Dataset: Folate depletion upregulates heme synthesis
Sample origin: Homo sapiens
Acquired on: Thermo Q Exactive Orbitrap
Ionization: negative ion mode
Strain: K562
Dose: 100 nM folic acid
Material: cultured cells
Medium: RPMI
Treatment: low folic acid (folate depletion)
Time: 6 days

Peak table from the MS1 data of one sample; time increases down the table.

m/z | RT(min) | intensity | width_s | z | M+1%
448.789 | 19.55 | 2.6e5 | 7 | 1 | 6
178.934 | 19.55 | 1.5e5 | 15 | - | -
488.782 | 19.55 | 1.4e5 | 7 | - | -
554.755 | 19.55 | 1.2e5 | 7 | - | -
676.696 | 19.55 | 9.9e4 | 4 | - | -
610.723 | 19.55 | 7.3e4 | 4 | - | -
326.851 | 19.57 | 4.7e5 | 9 | 1 | 4
570.728 | 19.57 | 1.0e5 | 7 | - | -
692.669 | 19.57 | 7.3e4 | 4 | 1 | 22
118.957 | 19.59 | 4.1e5 | 9 | - | -
382.818 | 19.59 | 3.0e5 | 9 | - | -
504.756 | 19.59 | 1.4e5 | 7 | - | -
586.702 | 19.59 | 1.0e5 | 7 | - | -
464.763 | 19.61 | 2.2e5 | 8 | 1 | 11
74.968 | 19.62 | 1.8e5 | 9 | - | -
520.729 | 19.62 | 1.3e5 | 9 | - | -
602.676 | 19.62 | 1.1e5 | 8 | - | -
618.652 | 19.66 | 1.4e5 | 14 | 1 | 7
536.703 | 19.66 | 1.3e5 | 11 | - | -
128.035 | 19.66 | 8.7e4 | 94 | - | -
596.668 | 19.70 | 1.3e5 | 19 | - | -
116.963 | 19.70 | 8.2e4 | 9 | - | -
414.766 | 19.73 | 6.6e5 | 19 | 1 | 3
496.711 | 19.73 | 4.4e5 | 22 | 1 | 8
398.792 | 19.73 | 4.4e5 | 12 | 1 | 4
480.737 | 19.73 | 3.5e5 | 12 | - | -
156.952 | 19.73 | 3.0e5 | 20 | - | -
320.843 | 19.73 | 2.7e5 | 12 | - | -
140.940 | 19.73 | 2.7e5 | 20 | - | -
326.851 | 19.73 | 2.4e5 | 4 | - | -
244.905 | 19.73 | 2.4e5 | 4 | - | -
200.942 | 19.73 | 1.9e5 | 22 | - | -
482.735 | 19.73 | 1.2e5 | 12 | - | -
458.756 | 19.73 | 1.1e5 | 16 | - | -
184.929 | 19.73 | 8.5e4 | 22 | - | -
538.701 | 19.73 | 8.0e4 | 11 | - | -
74.968 | 19.77 | 3.5e5 | 11 | - | -
298.861 | 19.77 | 1.9e5 | 16 | - | -
634.625 | 19.77 | 1.7e5 | 25 | 1 | 24
552.677 | 19.77 | 1.6e5 | 26 | - | -
254.871 | 19.77 | 1.2e5 | 19 | - | -
116.964 | 19.77 | 1.2e5 | 13 | - | -
116.956 | 19.77 | 1.1e5 | 13 | - | -
260.905 | 19.77 | 1.0e5 | 12 | - | -
296.823 | 19.77 | 9.7e4 | 14 | - | -
378.769 | 19.77 | 8.5e4 | 16 | - | -
232.905 | 19.77 | 7.3e4 | 20 | - | -
98.949 | 19.77 | 7.3e4 | 11 | - | -
436.774 | 19.79 | 2.8e5 | 16 | 1 | 5
612.644 | 19.79 | 1.7e5 | 19 | - | -
568.652 | 19.79 | 1.4e5 | 16 | - | -
614.642 | 19.79 | 1.1e5 | 14 | - | -
554.676 | 19.79 | 8.7e4 | 26 | - | -
430.740 | 19.81 | 7.5e5 | 18 | 1 | 5
95.986 | 19.81 | 7.4e5 | 18 | 1 | 4
512.685 | 19.81 | 5.6e5 | 18 | 1 | 5
216.916 | 19.81 | 3.2e5 | 22 | - | -
474.730 | 19.81 | 2.6e5 | 15 | 1 | 8
172.926 | 19.81 | 1.8e5 | 22 | - | -
240.857 | 19.81 | 1.8e5 | 16 | - | -
314.851 | 19.84 | 9.1e4 | 24 | - | -
570.650 | 19.84 | 9.1e4 | 15 | - | -
236.873 | 19.84 | 8.7e4 | 15 | - | -
772.540 | 19.84 | 8.0e4 | 26 | 1 | 37
650.599 | 19.86 | 1.8e5 | 18 | 1 | 15
172.917 | 19.88 | 1.4e5 | 37 | - | -
254.863 | 19.88 | 1.0e5 | 28 | - | -
177.931 | 19.88 | 7.5e4 | 22 | - | -
90.971 | 20.03 | 1.6e5 | 55 | - | -
235.121 | 20.14 | 1.7e5 | 64 | - | -
382.818 | 20.21 | 1.3e5 | 18 | - | -
464.763 | 20.21 | 1.1e5 | 14 | - | -
94.993 | 20.24 | 4.4e5 | 66 | - | -
100.986 | 20.28 | 3.1e5 | 7 | - | -
326.851 | 20.32 | 1.8e5 | 24 | - | -
366.844 | 20.32 | 8.1e4 | 28 | - | -
143.108 | 20.43 | 2.3e5 | 44 | - | -
94.993 | 20.68 | 5.1e5 | 26 | - | -
90.971 | 20.68 | 1.9e5 | 37 | - | -
